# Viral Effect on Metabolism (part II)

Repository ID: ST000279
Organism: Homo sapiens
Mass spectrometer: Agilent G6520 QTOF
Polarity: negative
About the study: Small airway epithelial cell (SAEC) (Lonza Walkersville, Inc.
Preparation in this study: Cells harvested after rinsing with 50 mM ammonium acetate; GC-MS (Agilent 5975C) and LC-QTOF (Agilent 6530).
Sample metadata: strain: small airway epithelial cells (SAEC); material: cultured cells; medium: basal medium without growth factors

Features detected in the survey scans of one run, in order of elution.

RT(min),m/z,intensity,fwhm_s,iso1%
12.92,392.240,1.4e3,75,-
12.92,650.420,1.3e3,35,-
12.93,609.361,2.4e3,9,-
12.93,287.235,1.3e3,8,-
12.93,287.047,1.3e3,16,-
12.95,724.071,2.0e3,14,-
12.97,330.983,1.6e3,5,-
12.97,576.029,1.4e3,12,-
12.97,584.017,1.2e3,12,-
12.98,993.661,1.3e3,8,-
12.98,426.020,1.2e3,10,-
13.00,195.037,1.7e3,54,-
13.00,740.046,1.5e3,14,-
13.00,272.957,1.1e3,10,-
13.02,408.012,2.3e3,12,-
13.02,720.059,1.8e3,14,-
13.05,664.341,1.1e3,10,-
13.08,156.947,1.5e3,29,-
13.08,375.187,1.2e3,27,-
13.12,444.245,1.9e3,21,-
13.12,255.024,1.7e3,55,-
13.12,317.098,1.1e3,31,-
13.13,662.364,2.1e3,8,-
13.13,318.147,1.8e3,9,-
13.15,445.282,2.0e3,14,-
13.15,377.190,1.5e3,70,-
13.15,225.078,1.5e3,9,-
13.15,543.298,1.4e3,63,-
13.15,495.275,1.2e3,12,-
13.15,409.280,1.2e3,18,-
13.17,556.327,1.3e3,8,-
13.17,464.289,1.3e3,33,-
13.17,537.324,1.3e3,8,-
13.17,289.116,1.2e3,8,-
13.17,623.364,1.2e3,71,-
13.17,235.112,1.1e3,9,-
13.18,462.282,2.1e3,55,-
13.18,584.339,1.3e3,47,-
13.20,504.289,1.4e3,30,-
13.20,405.316,1.3e3,64,-
13.20,486.255,1.3e3,19,-
13.20,221.029,1.1e3,13,-
13.22,204.914,1.5e3,47,-
13.22,392.241,1.5e3,40,-
13.22,415.272,1.5e3,15,-
13.22,564.349,1.4e3,15,-
13.22,465.285,1.2e3,19,-
13.22,519.292,1.2e3,9,-
13.23,444.251,1.9e3,33,-
13.23,278.154,1.3e3,35,-
13.23,211.067,1.2e3,13,-
13.25,511.292,1.7e3,25,-
13.25,491.288,1.5e3,26,-
13.25,773.467,1.3e3,188,50
13.25,289.114,1.2e3,5,-
13.27,210.916,1.4e3,26,-
13.27,545.294,1.4e3,16,-
13.27,457.282,1.3e3,9,-
13.28,663.357,2.3e3,76,-
13.28,490.293,2.1e3,35,-
13.30,423.307,1.5e3,7,-
13.32,446.263,2.0e3,27,-
13.32,700.056,1.7e3,14,-
13.32,499.288,1.4e3,26,-
13.33,248.052,1.3e3,23,-
13.33,531.290,1.3e3,9,-
13.35,420.253,1.7e3,50,-
13.35,286.048,1.6e3,65,-
13.37,445.275,1.9e3,15,-
13.37,505.276,1.6e3,16,-
13.37,590.351,1.4e3,73,-
13.37,287.044,1.2e3,22,-
13.38,337.231,1.4e3,28,-
13.38,495.277,1.4e3,7,-
13.40,130.992,1.6e3,9,-
13.40,516.285,1.6e3,11,-
13.40,375.187,1.3e3,30,-
13.42,650.421,1.4e3,72,-
13.43,419.253,1.8e3,21,-
13.43,280.986,1.6e3,48,-
13.45,497.277,2.0e3,208,-
13.45,230.992,1.9e3,23,-
13.45,502.350,1.5e3,11,-
13.45,566.313,1.4e3,20,-
13.45,619.335,1.4e3,29,-
13.45,584.348,1.2e3,11,-
13.45,664.353,1.2e3,34,-
13.47,490.287,1.8e3,13,-
13.47,537.332,1.5e3,22,-
13.47,431.276,1.4e3,16,-
13.47,533.270,1.2e3,10,-
13.48,501.268,1.6e3,6,-
13.48,415.270,1.5e3,11,-
13.48,518.288,1.4e3,5,-
13.48,499.282,1.4e3,21,-
13.50,345.004,1.3e3,24,-
13.50,317.096,1.2e3,38,-
13.52,637.348,2.1e3,190,-
13.52,263.102,1.6e3,5,-
13.52,235.111,1.4e3,105,-
13.52,225.072,1.3e3,17,-
13.52,278.156,1.2e3,22,-
13.52,215.037,1.1e3,38,-
13.53,755.457,2.2e3,773,-
13.53,556.316,1.7e3,22,-
13.53,511.325,1.6e3,5,-
13.53,485.268,1.1e3,19,-
13.53,617.360,1.1e3,17,-
13.55,254.023,2.0e3,46,-
13.55,531.291,1.4e3,14,-
13.57,564.345,1.6e3,110,-
13.58,471.265,2.2e3,159,-
13.58,462.281,2.1e3,28,-
13.58,530.298,1.4e3,11,-
13.58,505.277,1.4e3,5,-
13.58,756.458,1.1e3,56,-
13.60,446.266,2.0e3,15,-
13.60,477.320,1.9e3,34,-
13.60,502.345,1.6e3,50,-
13.60,286.102,1.5e3,11,-
13.60,495.269,1.3e3,13,-
13.60,574.311,1.2e3,90,-
13.62,156.948,1.9e3,42,-
13.62,415.276,1.6e3,8,-
13.62,220.888,1.2e3,47,-
13.63,277.058,2.0e3,91,-
13.63,501.267,1.8e3,17,-
13.63,518.291,1.2e3,9,-
13.65,271.080,2.4e3,23,-
13.65,518.282,1.2e3,11,-
13.67,625.398,2.0e3,125,-
13.67,254.025,1.8e3,8,-
13.67,545.291,1.2e3,53,-
13.67,495.276,1.2e3,48,-
13.68,318.148,1.8e3,113,-
13.68,361.191,1.6e3,83,-
13.68,436.281,1.5e3,47,-
13.68,217.104,1.2e3,40,-
13.70,540.315,1.7e3,104,-
13.70,253.217,1.4e3,16,-
13.70,210.916,1.3e3,43,-
13.70,464.291,1.3e3,10,-
13.70,593.338,1.3e3,4,-
13.72,445.283,2.3e3,41,-
13.72,542.295,1.1e3,12,-
13.73,881.024,1.8e3,658,-
13.73,457.289,1.5e3,108,-
13.75,132.997,2.4e3,183,-
13.75,230.994,1.6e3,13,-
13.75,443.274,1.1e3,9,-
13.77,499.286,1.7e3,14,-
13.77,530.305,1.5e3,9,-
13.77,287.046,1.4e3,74,-
13.77,610.349,1.4e3,100,-
13.78,472.254,2.1e3,84,-
13.78,464.281,1.3e3,5,-
13.80,423.309,1.8e3,14,-
13.80,409.278,1.6e3,41,-
13.80,537.327,1.3e3,21,-
13.82,531.295,1.5e3,19,-
13.82,543.298,1.3e3,77,-
13.82,60.994,1.2e3,44,-
13.83,195.038,1.5e3,8,-
13.83,375.185,1.5e3,57,-
13.83,566.315,1.3e3,15,-
13.83,486.264,1.2e3,9,-
13.83,584.334,1.2e3,7,-
13.83,451.297,1.2e3,8,-
13.83,217.101,1.2e3,16,-
13.85,419.257,2.0e3,12,-
13.85,556.324,1.5e3,51,-
13.85,369.101,1.5e3,88,-
13.85,530.300,1.4e3,10,-
13.85,389.257,1.2e3,16,-
13.87,262.075,2.4e3,163,-
13.87,430.251,1.3e3,21,-
13.87,699.428,1.3e3,253,-
13.88,334.144,2.3e3,175,-
13.88,557.325,1.3e3,74,-
13.88,505.282,1.3e3,17,-
13.90,516.291,1.8e3,17,-
13.90,286.100,1.5e3,30,-
13.90,383.122,1.4e3,30,-
13.90,253.216,1.4e3,23,-
13.92,444.248,1.8e3,104,-
13.92,537.333,1.5e3,25,-
13.92,225.044,1.2e3,7,-
13.93,415.274,1.6e3,80,-
13.93,501.273,1.4e3,6,-
13.93,664.349,1.3e3,12,-
13.95,446.259,1.6e3,7,-
13.95,502.256,1.6e3,13,-
13.97,499.279,1.3e3,8,-
13.97,451.307,1.2e3,41,-
13.97,289.117,1.2e3,31,-
13.98,617.362,1.2e3,77,-
13.98,306.152,1.1e3,82,-
14.00,406.248,2.0e3,178,-
14.00,491.284,1.6e3,7,-
14.00,420.255,1.6e3,15,-
14.00,327.016,1.5e3,40,-
14.00,664.360,1.2e3,10,-
14.02,462.283,2.2e3,112,-
14.02,477.319,1.9e3,17,-
14.02,429.265,1.4e3,10,-
14.03,477.325,2.1e3,13,-
14.05,503.279,2.3e3,40,-
14.05,544.301,1.2e3,51,-
14.07,397.146,1.2e3,61,-
14.08,392.237,1.5e3,8,-
14.08,405.316,1.3e3,31,-
14.08,156.950,1.3e3,9,-
14.08,248.046,1.3e3,32,-
14.10,225.070,1.5e3,11,-
14.10,537.320,1.2e3,14,-
14.10,359.199,1.2e3,63,-
14.10,405.229,1.2e3,14,-
14.12,565.321,2.0e3,204,-
14.12,221.028,1.2e3,7,-
14.12,337.229,1.1e3,39,-
14.13,263.039,2.3e3,108,-
14.13,230.992,1.7e3,20,-
14.13,405.320,1.2e3,10,-
14.13,610.356,1.1e3,14,-
14.15,195.035,2.1e3,130,-
14.17,490.297,2.0e3,60,-
14.17,563.354,1.8e3,67,-
14.17,502.255,1.7e3,26,-
14.17,278.154,1.3e3,79,-
14.17,542.302,1.1e3,52,-
14.18,445.281,2.3e3,41,-
14.18,446.267,2.1e3,23,-
14.18,419.261,1.9e3,13,-
14.18,538.326,1.7e3,119,-
14.18,112.986,1.2e3,61,-
14.18,349.194,1.1e3,10,-
14.18,429.256,1.1e3,6,-
14.20,505.281,1.5e3,33,-
14.20,255.022,1.4e3,23,-
14.20,491.285,1.3e3,28,-
14.20,345.005,1.1e3,14,-
14.22,321.204,1.5e3,157,-
14.22,199.170,1.4e3,122,-
14.22,327.015,1.3e3,8,-
14.22,539.305,1.2e3,58,-
14.22,566.311,1.1e3,9,-
14.23,474.277,1.8e3,8,-
14.23,431.275,1.5e3,23,-
14.25,392.242,1.6e3,84,-
14.25,502.346,1.5e3,104,-
14.25,530.303,1.5e3,77,-
14.25,429.263,1.4e3,7,-
14.25,377.195,1.3e3,6,-
14.27,271.081,1.9e3,26,-
14.27,661.370,1.7e3,107,-
14.27,178.985,1.6e3,102,-
14.28,436.285,1.5e3,17,-
14.30,287.230,1.5e3,10,-
14.30,297.203,1.5e3,70,-
14.30,531.288,1.4e3,21,-
14.30,533.263,1.3e3,38,-
14.30,492.321,1.3e3,22,-
14.32,511.287,1.9e3,31,-
14.32,307.011,1.3e3,17,-
14.33,474.271,1.7e3,10,-
14.33,563.348,1.3e3,17,-
14.33,781.470,1.1e3,224,-
14.35,263.105,1.9e3,102,-
14.35,230.989,1.8e3,13,-
14.35,361.189,1.5e3,27,-
14.35,603.348,1.2e3,38,-
14.37,273.240,2.0e3,154,-
14.37,464.295,1.5e3,35,-
14.37,665.343,1.3e3,71,-
14.38,423.274,1.8e3,20,-
14.38,584.340,1.2e3,42,-
14.40,592.330,2.0e3,282,55
14.40,531.293,1.7e3,46,-
14.40,286.047,1.6e3,13,-
14.40,593.343,1.3e3,21,-
14.42,663.354,1.9e3,70,53
14.42,420.251,1.5e3,12,-
14.42,253.218,1.5e3,31,-
14.42,259.225,1.2e3,134,-
14.43,600.378,1.8e3,104,-
14.45,309.083,2.2e3,125,-
14.45,248.049,1.1e3,16,-
14.45,504.292,1.1e3,6,-
14.47,501.271,1.6e3,25,-
14.47,383.120,1.2e3,38,-
14.48,221.030,1.4e3,19,-
14.48,638.337,1.1e3,15,-
14.52,462.277,1.8e3,9,-
14.52,280.985,1.8e3,58,-
14.52,367.073,1.2e3,11,-
14.53,180.991,1.6e3,6,-
14.53,263.042,1.6e3,18,-
14.53,377.189,1.2e3,7,-
14.55,537.329,1.4e3,30,-
14.55,556.329,1.2e3,8,-
14.55,541.301,1.1e3,52,-
14.57,277.058,2.1e3,34,-
14.57,230.991,1.7e3,31,-
14.57,388.136,1.3e3,8,-
14.57,688.389,1.3e3,177,-
14.57,389.266,1.1e3,12,-
14.58,273.239,1.6e3,9,-
14.60,392.239,1.4e3,12,-
14.60,556.318,1.2e3,10,-
14.60,533.270,1.1e3,11,-
14.62,217.102,1.3e3,68,-
14.63,650.424,1.2e3,8,-
14.63,287.230,1.2e3,12,-
14.65,266.151,1.9e3,61,-
14.65,491.292,1.4e3,8,-
14.65,492.321,1.2e3,23,-
14.68,271.080,2.3e3,7,-
14.68,436.280,1.6e3,11,-
14.68,617.353,1.2e3,9,-
14.68,367.067,1.1e3,10,-
14.70,490.290,1.8e3,19,-
14.70,307.013,1.4e3,28,-
14.72,637.356,1.8e3,13,-
14.72,420.257,1.6e3,20,-
14.72,610.355,1.2e3,15,-
14.72,210.973,1.2e3,12,-
14.73,317.096,1.2e3,32,-
14.73,210.917,1.2e3,16,-
14.75,334.147,2.0e3,8,-
14.75,497.276,1.8e3,56,51
14.75,377.195,1.3e3,15,-
14.75,451.307,1.3e3,20,-
14.75,499.282,1.1e3,18,-
14.77,446.267,1.8e3,11,-
14.77,388.139,1.4e3,7,-
14.78,271.082,2.0e3,7,-
14.78,117.001,1.2e3,39,-
14.78,665.336,1.1e3,14,-
14.78,415.157,1.1e3,26,-
14.80,445.285,1.9e3,8,-
14.80,430.974,1.4e3,26,-
14.82,516.297,1.3e3,29,-
14.83,287.230,1.3e3,19,-
14.83,366.227,1.1e3,53,-
14.85,600.379,1.5e3,271,-
14.85,255.022,1.5e3,47,-
14.87,474.275,1.7e3,23,-
14.87,556.322,1.2e3,33,-
14.88,271.080,2.2e3,87,-
14.88,502.253,1.6e3,17,-
14.88,464.290,1.2e3,23,-
14.90,436.287,1.7e3,9,-
14.90,388.133,1.5e3,25,-
14.90,543.294,1.2e3,17,-
14.90,485.272,1.2e3,17,-
14.90,289.118,1.1e3,12,-
14.93,516.293,1.6e3,10,-
14.93,273.241,1.4e3,28,-
14.93,537.319,1.1e3,9,-
14.95,419.255,1.9e3,8,-
14.95,488.962,1.6e3,29,-
14.95,423.324,1.6e3,56,-
14.95,369.101,1.4e3,52,-
14.95,286.102,1.3e3,46,-
14.95,178.987,1.3e3,14,-
14.95,532.308,1.2e3,19,-
14.97,436.281,1.6e3,28,-
14.97,603.346,1.3e3,58,-
14.97,287.046,1.2e3,23,-
14.98,503.279,2.0e3,48,-
14.98,565.327,1.6e3,9,-
15.00,330.988,2.3e3,110,-
15.00,490.299,1.7e3,23,-
15.00,637.351,1.5e3,25,-
15.02,429.263,1.4e3,30,-
15.03,380.976,1.8e3,29,-
15.03,263.039,1.8e3,18,-
15.03,178.984,1.7e3,20,-
15.03,420.257,1.5e3,9,-
15.03,486.256,1.1e3,8,-
15.05,501.267,1.7e3,21,-
15.05,478.299,1.1e3,13,-
15.07,621.355,1.3e3,41,-
15.08,490.294,1.6e3,11,-
15.08,287.225,1.5e3,6,-
15.08,359.200,1.3e3,24,-
15.08,636.358,1.1e3,39,-
15.10,472.256,1.9e3,32,-
15.12,194.940,2.1e3,111,-
15.12,431.272,1.8e3,6,-
15.12,565.319,1.7e3,30,-
15.12,383.123,1.3e3,8,-
15.12,485.261,1.2e3,10,-
15.13,513.288,2.0e3,48,-
15.13,276.051,1.2e3,17,-
15.13,530.305,1.2e3,13,-
15.13,590.359,1.1e3,6,-
15.13,773.466,1.1e3,52,-
15.13,451.304,1.1e3,8,-
15.13,601.349,1.1e3,40,-
